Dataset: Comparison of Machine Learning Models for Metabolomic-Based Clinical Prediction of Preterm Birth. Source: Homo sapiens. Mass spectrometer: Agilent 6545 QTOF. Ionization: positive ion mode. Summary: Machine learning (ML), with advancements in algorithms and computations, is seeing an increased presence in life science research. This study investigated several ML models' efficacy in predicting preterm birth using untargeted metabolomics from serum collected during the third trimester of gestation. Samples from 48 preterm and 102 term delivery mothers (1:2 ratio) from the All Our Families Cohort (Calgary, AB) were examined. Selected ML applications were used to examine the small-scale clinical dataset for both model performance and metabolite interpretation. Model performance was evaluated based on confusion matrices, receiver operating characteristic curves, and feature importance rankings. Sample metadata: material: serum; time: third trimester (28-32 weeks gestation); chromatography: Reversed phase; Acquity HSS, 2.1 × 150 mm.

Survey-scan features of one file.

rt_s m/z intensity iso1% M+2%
108 157.084 6.3e3 7 -
109 149.019 4.6e4 3 -
109 124.990 9.2e3 - -
110 189.007 8.7e3 5 -
110 154.047 4.3e3 - -
112 203.139 5.8e3 11 -
113 95.025 5.3e3 - -
113 173.079 7.9e5 6 1
113 235.048 1.1e4 7 -
113 151.096 4.4e3 9 -
116 116.016 4.3e3 7 -
117 187.058 1.9e4 5 -
117 118.086 1.3e4 - -
119 147.003 6.8e3 4 -
120 167.031 5.9e3 - -
121 169.047 5.4e4 4 -
121 140.068 7.1e4 3 -
121 191.029 8.6e3 - -
121 185.078 9.5e3 7 -
122 289.088 2.7e4 7 2
124 418.192 2.3e4 12 2
124 234.133 5.5e3 - -
126 100.112 3.4e4 5 -
129 199.057 7.7e3 7 -
129 89.507 5.3e3 - -
133 231.083 4.2e3 11 -
135 161.018 1.7e4 - -
135 155.001 4.5e3 - -
136 189.102 5.1e4 8 -
138 157.047 4.5e3 - -
141 213.073 9.0e3 8 -
144 203.088 4.2e3 - -
144 186.112 5.2e4 7 -
147 130.086 4.3e3 7 -
147 245.099 4.3e3 - -
149 194.079 2.8e4 6 -
150 157.084 5.4e3 - -
150 234.133 1.3e4 - -
151 168.063 1.4e4 - -
155 131.049 6.3e3 11 -
155 149.059 4.7e3 12 -
156 166.087 1.2e6 10 -
156 120.081 7.5e5 6 -
156 103.054 7.4e4 5 -
156 107.049 5.6e3 7 -
156 188.068 4.4e3 13 -
156 323.156 7.8e3 - -
159 305.146 9.1e3 - -
160 227.089 6.2e3 - -
161 100.075 6.7e4 - -
161 122.058 3.6e4 4 -
161 199.057 7.5e3 - -
163 213.073 9.3e4 6 -
164 198.073 6.7e3 - -
164 154.084 1.2e5 3 -
164 132.102 2.2e4 6 -
168 183.063 3.6e4 5 -
170 168.063 5.6e3 - -
171 202.143 5.0e3 - -
174 229.069 7.9e3 - -
178 157.084 5.5e4 4 -
178 279.074 5.7e3 13 -
179 217.105 1.5e6 8 1
179 195.122 2.3e4 6 -
179 117.038 7.1e3 - -
179 239.138 6.9e3 11 -
182 187.094 4.2e4 5 1
182 171.062 8.4e3 6 -
182 185.042 6.5e3 6 -
185 168.063 4.3e3 7 -
185 176.074 5.0e3 11 -
186 181.071 1.2e4 - -
186 431.225 8.9e3 18 -
186 301.125 6.8e3 11 -
187 166.084 1.1e4 7 -
188 197.078 8.2e3 7 -
189 231.170 7.5e3 12 -
189 157.084 1.8e5 4 -
190 243.083 2.0e4 6 -
191 227.138 4.1e3 15 -
192 213.073 9.3e3 8 -
192 195.110 5.6e3 12 -
192 185.042 9.3e3 6 -
193 302.195 2.0e4 11 -
193 207.110 5.7e4 7 -
195 215.089 1.5e4 - -
195 239.139 1.0e4 12 -
196 187.094 2.5e5 5 1
197 305.146 1.7e4 11 -
197 166.084 9.9e3 7 -
197 404.214 4.9e3 18 -
197 169.083 4.8e3 7 -
197 301.125 4.5e3 - -
198 229.068 1.8e4 7 -
199 213.073 6.4e3 - -
200 181.084 8.2e3 - -
201 268.117 1.3e4 13 -
201 542.292 4.4e3 25 -
202 185.078 1.6e4 6 -
202 207.060 4.8e3 - -
